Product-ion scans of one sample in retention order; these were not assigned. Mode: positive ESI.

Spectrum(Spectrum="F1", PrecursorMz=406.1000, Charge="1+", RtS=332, ions=[(307.982,78),(360.902,1000),(369.939,112),(387.949,208)])

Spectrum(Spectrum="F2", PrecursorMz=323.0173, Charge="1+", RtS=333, ions=[(304.024,1000),(305.028,73),(323.019,552)])

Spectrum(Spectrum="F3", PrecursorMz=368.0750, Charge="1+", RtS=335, ions=[(350.066,878),(350.877,116),(351.070,1000)])

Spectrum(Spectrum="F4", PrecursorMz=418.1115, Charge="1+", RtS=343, ions=[(175.063,223),(193.013,48),(202.050,153),(311.019,56),(338.066,248),(339.073,154),(340.081,122),(355.045,46),(355.069,49),(356.077,257),(365.051,48),(366.062,73),(368.077,1000),(372.928,141),(372.981,313),(373.074,62),(373.886,61),(374.884,146),(382.056,90),(383.062,108),(384.072,256),(385.079,157),(399.974,340),(400.065,263),(401.073,107)])

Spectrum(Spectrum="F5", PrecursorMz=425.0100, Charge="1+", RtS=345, ions=[(124.988,44),(127.112,43),(149.041,43),(171.049,301),(173.047,604),(198.853,43),(237.810,54),(296.792,46),(298.031,82),(312.029,46),(313.056,49),(326.875,55),(326.928,937),(344.938,1000),(353.044,112),(379.975,284),(397.032,68),(397.984,74),(406.835,936),(406.894,662),(406.967,68),(407.089,64),(417.422,53)])

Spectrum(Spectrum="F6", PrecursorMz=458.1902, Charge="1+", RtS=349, ions=[(412.896,49),(412.949,50),(413.135,1000),(439.884,231),(439.942,42),(440.880,99)])

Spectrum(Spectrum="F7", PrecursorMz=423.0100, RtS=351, ions=[(171.049,193),(173.047,72),(324.880,141),(404.847,1000),(404.921,52)])

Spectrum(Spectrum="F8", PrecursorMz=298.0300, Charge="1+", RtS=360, ions=[(218.989,147),(227.958,50),(253.128,1000),(253.165,81),(255.006,90),(270.981,44),(279.896,47),(280.873,104)])

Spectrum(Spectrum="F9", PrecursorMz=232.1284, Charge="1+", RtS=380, ions=[(129.066,47),(144.077,191),(146.092,133),(172.133,192),(176.050,81),(196.133,47),(204.045,594),(214.144,1000)])

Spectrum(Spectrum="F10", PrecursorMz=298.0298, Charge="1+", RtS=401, ions=[(102.974,44),(174.194,40),(177.147,41),(187.936,41),(195.033,48),(198.933,43),(210.852,44),(218.989,142),(229.180,45),(240.837,46),(253.128,1000),(253.165,154),(259.008,48),(271.160,40)])

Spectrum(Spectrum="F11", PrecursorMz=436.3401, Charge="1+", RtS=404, ions=[(209.165,62),(226.192,113),(227.195,47),(336.229,172),(337.232,306),(391.285,1000),(418.326,115)])

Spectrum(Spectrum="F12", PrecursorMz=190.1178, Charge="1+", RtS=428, ions=[(144.993,708),(145.027,69),(146.046,116),(160.038,94),(162.054,1000),(163.004,44),(173.033,46),(173.058,50),(180.064,100)])

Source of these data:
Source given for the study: environmental samples
MS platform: LTQ Orbitrap Velos Pro
Treatment: DBNPA biocide
Microcosm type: abiotic
Setting: Laurel stream
Time: day 7
Health: hydraulic fracturing impacted
Material: stream water
Data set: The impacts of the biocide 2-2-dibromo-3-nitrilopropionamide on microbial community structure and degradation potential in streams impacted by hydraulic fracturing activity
